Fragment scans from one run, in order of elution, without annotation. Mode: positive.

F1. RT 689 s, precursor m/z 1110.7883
(430.9126;100)
(226.9500;71)
(362.9187;35)
(566.8950;29)
(498.8896;28)
(158.9612;22)
(566.8619;19)
(634.8709;18)
(702.8732;17)
(294.9250;11)
(363.9383;10)
(540.8657;8)
(430.8294;8)
(702.8093;8)
(362.8384;8)
(671.6188;7)
(670.6212;7)
(630.2407;6)
(465.1992;6)
(364.9514;5)
(227.9602;5)
(500.9103;5)
(770.7908;5)
(838.8222;5)
(569.9619;5)
(632.9038;5)
(671.4654;5)
(339.0533;5)

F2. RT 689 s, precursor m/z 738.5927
(670.6043;100)
(671.6100;63)
(226.9488;31)
(672.6155;18)
(158.9593;14)
(670.4772;12)
(671.5272;7)
(736.6038;5)
(367.2471;5)
(270.9666;5)
(362.9107;4)
(400.9881;4)
(162.0473;4)
(671.4844;3)
(672.5530;3)

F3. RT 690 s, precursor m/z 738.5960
(670.6089;100)
(671.6080;47)
(226.9495;29)
(672.5982;18)
(158.9634;12)
(670.4920;8)
(367.2355;6)
(135.0013;5)
(270.9694;5)
(735.5809;5)
(226.9075;4)
(294.9381;4)
(200.9494;3)
(227.9561;3)
(670.3478;3)
(671.4357;3)
(430.9191;3)

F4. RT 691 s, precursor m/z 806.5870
(670.6080;100)
(671.6133;48)
(226.9462;30)
(672.5979;16)
(671.4894;9)
(158.9616;7)
(294.9388;7)
(430.9237;5)
(226.9033;5)
(364.9202;4)
(200.9482;4)
(670.4375;4)
(270.9760;4)
(292.9659;4)
(120.9860;4)
(670.3972;4)

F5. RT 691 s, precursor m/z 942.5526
(226.9498;100)
(158.9635;26)
(294.9418;18)
(670.6011;15)
(430.9071;7)
(362.9250;7)
(671.6058;6)
(227.9417;4)
(362.8982;4)

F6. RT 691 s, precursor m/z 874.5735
(226.9492;100)
(158.9640;87)
(670.5936;16)
(294.9353;12)
(671.6077;12)
(430.9059;8)
(362.9207;7)
(872.7635;5)
(670.5283;5)
(735.5917;4)
(544.8851;4)
(134.9917;4)
(270.9385;4)
(245.9619;4)
(498.8835;4)
(826.1683;3)

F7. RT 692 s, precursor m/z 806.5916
(670.6044;100)
(671.6102;46)
(226.9508;43)
(158.9591;17)
(672.6247;14)
(362.9266;10)
(270.9779;9)
(671.5267;9)
(670.4888;9)
(430.9072;6)
(200.9489;5)
(294.9388;5)
(672.5146;5)
(489.9005;4)
(546.5661;4)
(391.8810;4)
(426.8543;4)

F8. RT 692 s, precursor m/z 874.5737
(226.9509;100)
(158.9654;62)
(670.6019;19)
(362.9196;12)
(227.9570;9)
(294.9428;7)
(671.6001;7)
(430.9193;6)
(200.9538;6)
(270.9676;5)
(672.6027;4)
(735.6140;4)

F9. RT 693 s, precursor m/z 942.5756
(226.9519;100)
(158.9637;38)
(294.9348;13)
(671.6199;12)
(670.6216;12)
(430.9158;9)
(362.9284;7)
(270.9714;7)
(227.9472;7)
(243.9496;4)
(362.8841;4)
(464.9043;4)
(672.6131;4)
(670.5588;3)

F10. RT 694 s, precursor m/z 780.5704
(644.5894;100)
(645.5986;50)
(226.9517;23)
(645.5322;17)
(158.9637;9)
(646.5907;9)
(644.4428;6)
(430.9091;4)
(363.9297;4)
(200.9417;4)
(362.9275;4)
(576.8806;4)
(162.0434;4)
(370.9039;4)
(394.9627;4)
(135.0025;4)
(421.2645;4)

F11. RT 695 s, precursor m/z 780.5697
(644.5922;100)
(645.5930;79)
(226.9491;12)
(646.5920;12)
(158.9585;9)
(176.0718;7)
(511.3836;5)
(200.9392;5)
(216.9242;4)
(227.9578;4)
(299.1173;4)
(246.9200;4)
(437.0290;4)
(449.8625;4)
(311.0079;4)
(371.8880;4)
(644.4321;3)

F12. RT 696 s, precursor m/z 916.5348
(226.9496;100)
(158.9642;38)
(644.5958;17)
(645.5878;10)
(226.9066;7)
(294.9387;7)
(362.9254;6)
(200.9509;5)
(226.8866;5)
(227.9611;4)
(644.5319;4)
(312.0286;4)
(302.9772;3)
(447.9087;3)

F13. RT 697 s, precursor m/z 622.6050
(264.2681;100)
(265.2659;17)
(540.0044;16)
(252.2673;16)
(226.9436;14)
(282.2776;14)
(558.0051;9)
(216.9252;6)
(477.9630;5)
(281.0071;5)
(340.3497;5)
(200.9491;5)
(266.2709;4)
(393.9720;4)
(250.2560;4)
(226.9049;4)
(331.9579;4)
(479.0044;4)
(413.9627;4)
(216.9010;4)
(269.9203;4)
(336.9164;4)
(284.9701;3)
(264.1656;3)
(356.2746;3)
(476.0057;3)
(455.9504;3)
(135.0089;3)

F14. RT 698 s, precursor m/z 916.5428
(226.9502;100)
(158.9642;35)
(644.5804;15)
(362.9176;7)
(226.8896;6)
(227.9479;5)
(420.8652;4)
(294.9431;4)
(372.9231;3)
(280.9971;3)

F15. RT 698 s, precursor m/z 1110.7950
(430.9107;100)
(226.9494;88)
(362.9194;58)
(566.8917;56)
(634.8674;26)
(498.9098;23)
(498.8795;23)
(294.9424;22)
(566.8463;20)
(566.8018;15)
(270.9789;12)
(362.8624;11)
(158.9707;11)
(702.8428;10)
(432.9182;8)
(838.8278;8)
(671.6093;8)
(447.9018;7)
(158.9516;7)
(771.8461;7)
(906.8397;7)
(692.8252;6)
(226.8816;6)
(298.0117;6)
(644.6090;6)
(430.8209;6)
(499.9037;6)
(304.8980;5)

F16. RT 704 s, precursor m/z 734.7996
(226.9508;100)
(158.9641;27)
(670.6082;19)
(200.9477;8)
(362.9020;7)
(324.8965;5)
(498.8951;4)
(243.9387;4)
(294.9438;4)
(392.8758;4)
(256.9610;3)
(430.9240;3)
(209.1132;3)
(162.0281;3)
(259.0504;3)

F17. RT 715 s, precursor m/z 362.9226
(158.9626;100)
(361.1381;26)
(226.9438;18)
(361.1087;7)
(162.0469;7)
(361.2235;6)
(275.1535;6)
(161.0078;6)
(197.1035;6)
(222.9604;5)

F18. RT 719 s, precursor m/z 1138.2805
(1135.2799;100)
(1136.2687;59)
(1134.2844;57)
(226.9512;28)
(1138.2802;26)
(362.9286;18)
(430.9165;12)
(270.9794;11)
(1133.3013;11)
(498.9044;9)
(1133.2418;8)
(1135.0476;7)
(158.9695;7)
(634.8959;7)
(1134.1078;6)
(566.8439;5)
(1136.0917;5)
(566.8786;5)
(362.8851;5)
(294.9104;4)
(298.0243;4)
(1134.9771;4)
(301.0639;4)
(1134.0110;4)
(294.9381;3)
(430.8614;3)
(133.9857;3)
(367.0719;3)

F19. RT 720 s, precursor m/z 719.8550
(226.9496;100)
(243.9394;27)
(158.9661;23)
(176.0672;21)
(226.9155;14)
(312.0437;11)
(379.9307;9)
(107.9715;8)
(270.9808;7)
(200.9481;7)
(242.0049;6)
(244.9863;6)
(447.9037;6)
(315.0081;6)
(177.0694;6)
(312.9680;6)
(314.0336;5)
(294.9200;5)
(380.9662;5)
(310.0317;5)
(404.8769;5)
(175.0351;5)
(519.0885;5)

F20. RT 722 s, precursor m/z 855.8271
(226.9512;100)
(243.9415;36)
(362.9232;20)
(379.9099;14)
(447.9026;13)
(158.9633;12)
(294.9323;12)
(336.9221;12)
(311.9226;11)
(430.8896;11)
(430.9185;10)
(227.9488;9)
(175.9510;8)
(311.0070;8)
(312.0090;7)
(380.9540;7)
(256.9699;7)
(720.6403;6)
(378.8997;6)
(650.8649;6)
(270.9886;5)
(315.0312;5)

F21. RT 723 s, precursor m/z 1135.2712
(1135.2740;100)
(1133.2748;84)
(226.9476;24)
(430.9099;10)
(158.9629;8)
(270.9726;6)
(299.0510;6)
(225.0446;6)
(216.9277;5)
(239.0876;5)
(362.9170;5)
(294.9380;5)
(241.0822;4)
(692.8165;4)
(357.0693;4)
(358.0393;4)
(359.0272;4)
(430.0454;4)
(221.0756;3)
(135.0067;3)
(158.9426;3)
(218.9230;3)
(431.0887;3)
(429.0724;3)
(356.0621;3)
(594.9048;3)
(420.8911;3)
(360.0281;3)

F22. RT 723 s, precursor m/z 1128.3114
(355.0666;100)
(226.9503;98)
(239.0927;75)
(299.0602;45)
(429.0838;38)
(447.9038;29)
(430.9087;29)
(295.1068;27)
(225.0381;26)
(356.0716;26)
(359.0242;24)
(373.0771;22)
(415.0335;19)
(167.0551;18)
(430.0831;18)
(362.8997;17)
(357.0674;15)
(240.0935;15)
(226.0422;15)
(221.0728;15)
(270.9750;14)
(651.8752;13)
(158.9578;13)
(583.8436;12)
(583.9740;12)
(227.0377;11)
(296.1004;11)
(300.0587;11)

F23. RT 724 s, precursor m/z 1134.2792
(1134.2694;100)
(226.9490;40)
(299.0576;10)
(239.0946;9)
(355.0713;9)
(357.0714;6)
(356.0769;6)
(240.0907;6)
(430.9110;6)
(362.9195;5)
(294.9418;5)
(227.0381;5)
(430.0772;4)
(158.9747;4)
(431.0871;4)
(226.9126;4)
(216.9195;3)
(169.0560;3)
(406.9493;3)
(432.0639;3)
(158.9567;3)
(505.1097;3)
(420.8758;3)
(270.9806;3)
(300.0595;3)
(566.9012;3)
(362.8533;2)
(167.0526;2)

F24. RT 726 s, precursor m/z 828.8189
(226.9505;100)
(216.9231;24)
(352.8865;19)
(200.9510;18)
(362.9319;14)
(218.9215;11)
(158.9658;10)
(691.6315;7)
(294.9341;6)
(420.8941;6)
(690.6339;6)
(488.8593;6)
(430.9064;5)
(174.9495;5)
(354.8850;5)
(422.8899;5)
(270.9756;5)
(488.8330;4)
(490.8510;4)
(200.9280;4)
(218.8799;4)
(352.8439;4)
(226.9025;4)
(488.8897;4)
(350.9500;4)
(188.9273;3)
(288.1390;3)
(385.8438;3)

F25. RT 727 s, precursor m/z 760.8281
(226.9499;100)
(216.9208;42)
(352.9004;34)
(200.9490;24)
(690.6440;17)
(218.9228;15)
(420.8923;14)
(158.9631;12)
(294.9350;10)
(184.0739;9)
(691.6530;9)
(216.8847;8)
(135.0047;6)
(692.6421;6)
(362.9260;6)
(422.8470;4)
(227.9522;4)
(270.9802;4)
(284.9112;4)
(336.9155;4)
(267.9408;4)
(336.8186;4)
(284.8853;4)
(689.3740;4)
(176.9789;4)
(689.6212;4)
(232.9096;4)
(353.9016;3)

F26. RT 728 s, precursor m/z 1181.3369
(226.9506;100)
(430.9189;34)
(362.9301;26)
(498.9026;20)
(566.8917;13)
(634.8903;13)
(294.9406;13)
(158.9631;12)
(200.9541;10)
(838.8482;9)
(472.8912;9)
(227.9525;8)
(770.8299;8)
(974.8302;8)
(270.9729;8)
(430.8004;7)
(404.9046;7)
(566.8473;7)
(704.8523;6)
(569.9695;6)
(498.8398;6)
(218.9167;6)
(702.9700;6)
(709.7668;5)
(336.9171;5)
(702.7973;5)
(437.8880;5)
(540.8934;5)

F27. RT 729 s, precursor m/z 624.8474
(622.0312;100)
(226.9536;31)
(623.0241;29)
(216.9207;26)
(158.9627;25)
(200.9542;20)
(621.9228;18)
(540.0013;17)
(477.9854;13)
(476.0001;10)
(218.9139;10)
(135.0005;8)
(331.9455;8)
(413.9769;8)
(622.9647;8)
(455.9723;6)
(247.9218;6)
(340.3499;6)
(284.3004;6)
(558.0071;5)
(289.9369;5)
(349.9699;5)
(340.3820;5)
(559.0070;5)
(336.9371;5)
(352.0335;5)
(185.9431;4)
(621.8524;4)

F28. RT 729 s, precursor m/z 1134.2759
(1134.2837;100)
(226.9512;8)
(158.9630;2)
(362.9240;2)
(430.9003;2)
(294.9348;1)
(358.0762;1)
(216.9193;1)
(356.0787;1)
(355.0555;1)
(420.8625;1)
(1132.6930;1)
(429.0951;1)
(357.0640;1)
(239.0933;1)
(243.9363;1)
(431.0827;1)
(226.8821;1)
(222.0789;1)
(134.9956;1)
(270.9754;1)
(540.8964;1)
(437.8571;1)
(658.6158;1)
(430.0067;1)
(498.8651;1)
(378.9094;1)
(835.9995;1)

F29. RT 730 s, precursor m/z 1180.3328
(226.9512;100)
(430.9037;34)
(362.9242;26)
(294.9359;22)
(158.9588;17)
(566.8777;15)
(498.8886;14)
(634.8866;9)
(420.8725;7)
(336.9059;7)
(227.9528;7)
(770.8438;7)
(216.9094;7)
(567.9536;6)
(312.0388;6)
(702.8467;6)
(354.8595;6)
(617.8372;5)
(556.8547;5)
(700.8524;5)
(636.8026;5)
(711.4545;5)
(806.5629;5)
(838.8546;5)
(634.8069;5)
(362.8442;5)
(159.9715;5)
(676.8534;5)

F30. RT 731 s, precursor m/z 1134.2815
(1134.2825;100)
(226.9536;5)
(362.9300;2)
(430.9145;1)
(158.9649;1)
(299.0565;1)
(239.0809;1)
(294.9320;1)
(404.9128;1)
(355.0757;1)

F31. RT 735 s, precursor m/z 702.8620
(226.9512;100)
(158.9636;22)
(362.9242;12)
(430.9107;5)
(184.0743;4)
(294.9364;4)
(227.9507;3)

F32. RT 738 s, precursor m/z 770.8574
(226.9522;100)
(362.9276;18)
(158.9651;14)
(430.9121;14)
(294.9437;4)
(200.9560;4)
(227.9548;4)

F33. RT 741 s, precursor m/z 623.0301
(540.0086;100)
(623.0311;82)
(558.0162;35)
(477.9911;35)
(393.9653;22)
(475.9945;19)
(415.9720;18)
(413.9797;17)
(455.9858;16)
(541.0133;16)
(289.9297;9)
(280.8930;8)
(539.9025;8)
(416.9573;8)
(331.9553;7)
(475.9590;7)
(457.9998;6)
(559.0106;6)
(354.9462;6)
(455.9383;6)
(287.9235;6)
(204.9626;5)
(287.9540;5)
(538.0145;5)
(371.9679;5)
(291.9355;5)
(351.9244;5)
(391.9904;5)

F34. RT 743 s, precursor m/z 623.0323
(540.0100;100)
(623.0296;88)
(477.9900;33)
(558.0138;31)
(455.9839;24)
(393.9696;20)
(413.9811;19)
(475.9946;16)
(415.9753;15)
(541.0106;12)
(125.9905;11)
(331.9532;9)
(457.9910;7)
(289.9388;7)
(333.9493;6)
(290.9319;6)
(395.9633;6)
(354.9439;6)
(351.9601;6)
(456.9951;6)
(247.9261;5)
(373.9671;5)
(478.9742;4)
(353.9500;4)
(557.9042;4)
(269.9296;4)
(391.9814;4)
(352.9562;4)

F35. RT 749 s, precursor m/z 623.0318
(540.0049;100)
(623.0341;96)
(477.9880;46)
(558.0197;35)
(393.9684;22)
(475.9912;22)
(455.9843;18)
(415.9740;17)
(541.0104;17)
(331.9545;15)
(351.9566;14)
(413.9690;11)
(289.9407;10)
(457.9881;7)
(373.9684;6)
(478.9738;6)
(353.9440;6)
(287.9479;6)
(291.9385;5)
(269.9369;5)
(245.9334;5)
(349.9641;5)
(311.9504;5)
(309.9546;4)
(333.9496;4)
(494.0129;4)
(125.9928;4)
(329.9490;4)

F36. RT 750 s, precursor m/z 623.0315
(540.0048;100)
(623.0306;93)
(558.0175;37)
(477.9898;35)
(393.9691;28)
(475.9922;27)
(455.9874;22)
(413.9752;16)
(415.9754;15)
(331.9546;11)
(541.0036;10)
(351.9580;10)
(289.9447;8)
(353.9551;7)
(287.9471;7)
(457.9854;6)
(291.9427;6)
(478.9800;6)
(269.9350;6)
(290.9285;5)
(329.9523;5)
(352.9459;5)
(411.9906;5)
(248.9768;5)
(559.0232;5)
(333.9555;4)
(274.9308;4)
(288.9369;4)

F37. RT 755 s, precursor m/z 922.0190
(301.1419;100)
(301.0922;51)
(302.1319;48)
(622.0007;41)
(852.2784;27)
(553.0229;27)
(691.6682;25)
(848.4415;25)

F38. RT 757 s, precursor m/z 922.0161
(922.0135;100)
(301.1381;23)
(623.0155;6)
(622.0013;5)
(622.0467;5)
(302.0770;4)
(677.9826;4)
(477.7547;4)
(110.0662;4)
(125.9998;3)
(614.3224;3)
(340.2644;3)
(155.0061;3)
(703.3242;3)
(301.0970;3)
(604.3478;3)

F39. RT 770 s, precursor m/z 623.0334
(540.0057;100)
(623.0322;98)
(477.9890;40)
(558.0165;36)
(475.9903;24)
(393.9693;23)
(455.9863;22)
(415.9713;16)
(413.9741;15)
(541.0059;14)
(331.9536;12)
(351.9591;8)
(289.9428;7)
(457.9844;7)
(333.9490;6)
(352.9443;5)
(478.9856;5)
(287.9474;5)
(290.9257;4)
(291.9394;4)
(311.9435;4)
(391.9695;4)
(395.9587;4)
(269.9341;4)
(329.9579;4)
(125.9932;3)
(353.9547;3)
(477.0013;3)

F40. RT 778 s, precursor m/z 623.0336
(540.0054;100)
(623.0303;85)
(477.9893;40)
(558.0150;32)
(475.9941;27)
(393.9696;20)
(455.9891;19)
(413.9740;16)
(415.9703;14)
(351.9592;12)
(541.0103;12)
(331.9533;12)
(457.9844;9)
(289.9428;7)
(373.9637;6)
(329.9546;5)
(353.9550;5)
(245.9371;5)
(559.0191;5)
(478.9819;5)
(333.9481;5)
(287.9478;5)
(352.9445;5)
(269.9351;5)
(395.9651;4)
(291.9377;4)
(311.9478;4)
(274.9289;4)

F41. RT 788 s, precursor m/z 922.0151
(922.0095;100)
(301.1406;11)
(789.9948;4)
(677.9904;4)
(471.3436;3)

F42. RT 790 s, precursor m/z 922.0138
(922.0099;100)
(301.1547;5)
(789.9883;5)
(219.1249;3)
(301.1240;3)
(561.4708;3)
(418.4447;3)
(789.9334;3)
(559.6559;3)
(677.9377;3)

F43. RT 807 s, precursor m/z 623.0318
(540.0055;100)
(623.0315;90)
(477.9891;43)
(558.0181;34)
(393.9700;26)
(475.9936;25)
(455.9860;18)
(413.9755;17)
(415.9699;15)
(541.0083;14)
(331.9517;13)
(289.9427;9)
(351.9560;8)
(457.9821;7)
(290.9279;6)
(478.9772;6)
(353.9571;5)
(395.9723;5)
(287.9464;5)
(373.9643;5)
(291.9382;5)
(559.0226;4)
(333.9477;4)
(274.9274;4)
(269.9327;4)
(329.9623;4)
(204.9729;4)
(416.9593;4)

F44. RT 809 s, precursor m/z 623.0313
(540.0053;100)
(623.0326;96)
(477.9893;42)
(558.0175;35)
(475.9944;26)
(393.9706;22)
(455.9898;21)
(413.9760;17)
(415.9707;15)
(331.9528;13)
(541.0096;12)
(351.9596;8)
(289.9429;8)
(457.9804;7)
(353.9545;6)
(287.9465;6)
(478.9893;5)
(269.9391;5)
(125.9922;5)
(204.9742;5)
(373.9630;5)
(290.9271;5)
(274.9311;4)
(329.9607;4)
(291.9356;4)
(333.9474;4)
(411.9739;4)
(292.9218;4)

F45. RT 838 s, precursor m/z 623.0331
(540.0064;100)
(623.0328;95)
(477.9887;40)
(558.0157;35)
(393.9671;23)
(475.9906;20)
(455.9865;17)
(413.9774;17)
(415.9733;16)
(331.9515;12)
(541.0106;11)
(351.9587;9)
(289.9419;8)
(457.9897;6)
(287.9485;6)
(333.9495;6)
(125.9904;6)
(395.9655;5)
(478.9831;5)
(353.9547;5)
(290.9238;5)
(245.9370;5)
(291.9372;5)
(269.9370;4)
(352.9499;4)
(329.9565;4)
(204.9729;4)
(248.9814;3)

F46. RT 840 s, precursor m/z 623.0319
(540.0062;100)
(623.0325;88)
(477.9888;42)
(558.0189;34)
(475.9944;26)
(393.9691;22)
(455.9855;18)
(413.9780;17)
(415.9714;15)
(541.0088;13)
(331.9529;13)
(351.9601;8)
(478.9868;7)
(457.9820;7)
(289.9417;6)
(353.9525;5)
(290.9278;5)
(125.9902;5)
(373.9668;5)
(559.0201;5)
(291.9368;5)
(395.9626;5)
(287.9457;4)
(333.9492;4)
(329.9585;4)
(311.9483;4)
(204.9738;4)
(269.9327;4)

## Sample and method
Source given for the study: animalia
MS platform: maXis
Preparation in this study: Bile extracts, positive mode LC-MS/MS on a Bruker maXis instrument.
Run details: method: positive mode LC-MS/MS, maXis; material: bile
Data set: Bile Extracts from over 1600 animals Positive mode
